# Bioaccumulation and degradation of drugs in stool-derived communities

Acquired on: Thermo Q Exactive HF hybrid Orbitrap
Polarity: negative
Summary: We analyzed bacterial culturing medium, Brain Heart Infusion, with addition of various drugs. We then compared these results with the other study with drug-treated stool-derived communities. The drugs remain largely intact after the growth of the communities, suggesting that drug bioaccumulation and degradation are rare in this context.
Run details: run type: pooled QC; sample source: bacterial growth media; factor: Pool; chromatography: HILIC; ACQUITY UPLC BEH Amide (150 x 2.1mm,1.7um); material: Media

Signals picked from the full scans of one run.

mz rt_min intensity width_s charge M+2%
519.210 1.90 2.5e5 2 - -
566.226 1.90 2.1e5 2 - -
326.091 1.90 1.6e5 2 - -
567.209 1.90 1.4e5 2 - -
600.251 1.91 1.4e6 8 1 8
336.120 1.91 1.2e6 3 1 -
231.044 1.91 8.3e5 4 1 -
426.150 1.91 6.6e5 3 1 -
588.269 1.91 5.7e5 3 1 -
551.215 1.91 5.2e5 2 1 -
518.226 1.91 5.1e5 2 1 -
229.119 1.91 4.8e5 9 - -
209.049 1.91 4.2e5 3 - -
514.198 1.91 2.1e5 3 - -
584.367 1.91 2.1e5 3 - -
540.268 1.92 1.4e6 3 1 -
427.137 1.92 1.1e6 2 1 -
389.157 1.92 8.6e5 5 - -
271.145 1.92 5.4e5 2 - -
174.077 1.92 3.5e5 6 - -
285.084 1.92 2.9e5 3 - -
313.079 1.92 2.6e5 3 - -
566.283 1.92 2.4e5 3 - -
214.022 1.92 2.1e5 3 - -
464.190 1.92 1.6e5 2 - -
271.111 1.92 1.5e5 4 - -
353.068 1.93 4.8e5 2 - -
132.056 1.93 3.7e5 3 - -
296.957 1.93 3.4e5 3 - -
108.019 1.93 3.1e5 2 - -
303.060 1.93 3.0e5 2 - -
103.003 1.93 1.8e5 9 - -
135.970 1.93 1.7e5 18 - -
201.034 1.93 1.4e6 4 - -
152.023 1.93 7.7e5 2 - -
361.162 1.93 7.2e5 5 1 -
228.101 1.93 6.2e5 4 - -
429.145 1.93 6.1e5 3 1 -
61.987 1.93 6.0e5 5 - -
441.199 1.93 3.4e5 4 1 -
505.267 1.93 2.3e5 3 - -
363.168 1.93 2.2e5 3 - -
167.001 1.93 1.8e5 18 - -
194.012 1.93 1.7e5 4 - -
351.093 1.93 1.7e5 4 - -
303.120 1.93 1.5e5 5 - -
479.063 1.93 1.4e5 2 - -
285.000 1.93 1.4e5 4 - -
157.036 1.94 6.0e5 3 - -
295.141 1.94 5.4e5 3 - -
466.149 1.94 3.4e5 3 - -
404.183 1.94 2.6e5 3 - -
228.069 1.94 2.4e5 4 - -
385.148 1.94 2.3e5 3 - -
113.803 1.94 2.2e5 4 - -
477.197 1.94 2.1e5 4 - -
552.200 1.94 1.8e5 3 - -
113.806 1.94 1.7e5 3 - -
430.183 1.94 1.6e5 4 - -
226.144 1.94 1.5e5 3 - -
390.161 1.94 1.4e5 5 - -
180.033 1.94 1.4e5 4 - -
263.081 1.95 1.1e6 5 1 35
325.081 1.95 3.0e5 5 - -
425.204 1.95 2.9e5 4 - -
555.140 1.95 1.8e5 3 - -
248.080 1.95 1.8e5 4 - -
152.986 1.95 1.2e6 3 - -
373.034 1.95 4.9e5 6 - -
472.194 1.95 4.7e5 4 1 -
200.092 1.95 4.7e5 9 1 -
629.237 1.95 3.5e5 2 1 -
327.029 1.95 2.6e5 6 - -
295.091 1.95 2.3e5 6 - -
572.273 1.95 2.0e5 2 1 -
184.117 1.95 1.9e5 4 - -
521.226 1.95 1.7e5 2 - -
293.115 1.96 4.9e5 3 - -
131.034 1.96 2.9e5 8 - -
390.240 1.96 2.6e5 2 - -
494.178 1.96 2.0e5 2 - -
416.204 1.96 1.3e5 4 - -
429.199 1.97 3.3e5 4 - -
154.980 1.97 3.0e5 5 - -
602.321 1.97 2.1e5 4 - -
252.948 1.97 1.8e5 3 - -
426.236 1.97 1.3e5 3 - -
201.088 1.98 1.2e6 5 1 -
94.980 1.98 4.8e5 2 - -
290.071 1.98 3.7e5 3 - -
323.092 1.98 2.5e5 4 - -
173.071 1.98 2.1e5 2 - -
237.161 1.98 1.4e5 2 - -
172.097 1.98 3.8e5 4 - -
174.040 1.98 3.5e5 12 - -
311.140 1.98 2.7e5 3 - -
315.081 1.98 1.7e5 6 - -
182.068 1.98 1.6e5 3 - -
149.045 1.98 1.6e5 8 - -
188.092 1.99 7.2e5 6 1 -
